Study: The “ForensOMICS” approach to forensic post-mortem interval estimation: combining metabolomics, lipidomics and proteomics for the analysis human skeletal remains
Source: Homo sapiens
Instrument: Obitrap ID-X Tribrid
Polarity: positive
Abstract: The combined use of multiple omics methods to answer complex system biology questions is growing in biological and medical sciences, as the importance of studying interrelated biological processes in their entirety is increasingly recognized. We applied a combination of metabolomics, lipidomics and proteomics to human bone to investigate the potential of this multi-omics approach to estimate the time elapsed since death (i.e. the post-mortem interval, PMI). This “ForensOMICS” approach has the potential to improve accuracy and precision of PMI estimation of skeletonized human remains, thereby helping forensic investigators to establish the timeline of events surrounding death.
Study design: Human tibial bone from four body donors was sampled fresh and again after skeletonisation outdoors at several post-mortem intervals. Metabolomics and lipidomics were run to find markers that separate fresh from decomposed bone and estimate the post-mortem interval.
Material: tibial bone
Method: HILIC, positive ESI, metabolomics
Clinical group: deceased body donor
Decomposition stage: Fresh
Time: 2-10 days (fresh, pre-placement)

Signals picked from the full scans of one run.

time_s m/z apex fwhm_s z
101 631.6206 1.5e5 3 -
102 758.5965 3.0e5 7 -
102 566.5490 3.0e5 4 -
102 518.4915 3.0e5 3 -
102 100.2017 2.8e5 14 -
102 844.6690 2.8e5 4 1
102 522.4715 2.8e5 4 -
102 467.4125 2.4e5 6 -
102 888.6972 2.2e5 3 -
102 361.2217 2.2e5 4 -
102 445.3669 2.1e5 4 -
102 654.5164 2.0e5 5 -
102 566.4607 1.9e5 4 -
102 946.8392 1.8e5 4 -
102 422.3470 1.5e5 4 -
102 494.8108 1.5e5 4 -
102 284.2937 1.4e5 4 -
102 787.5948 1.3e5 3 -
103 378.3574 2.9e5 4 -
103 548.4071 2.6e5 7 2
104 716.6172 2.7e5 4 -
104 874.6830 2.7e5 8 -
104 463.3981 2.5e5 3 -
104 133.1007 2.4e5 6 -
104 510.4871 2.3e5 4 -
104 463.3779 2.1e5 3 -
104 421.4079 1.8e5 4 -
104 351.1798 1.7e5 4 -
104 244.1899 1.6e5 4 -
104 323.2109 1.4e5 4 -
104 364.3417 3.0e5 5 -
104 918.6680 2.7e5 3 -
104 226.1794 2.6e5 4 -
104 598.5147 2.5e5 5 -
104 902.6760 2.5e5 6 1
104 155.0463 2.3e5 5 -
104 351.3293 2.3e5 6 -
104 598.4879 1.9e5 8 -
104 688.4974 1.8e5 3 -
104 507.2710 1.7e5 3 -
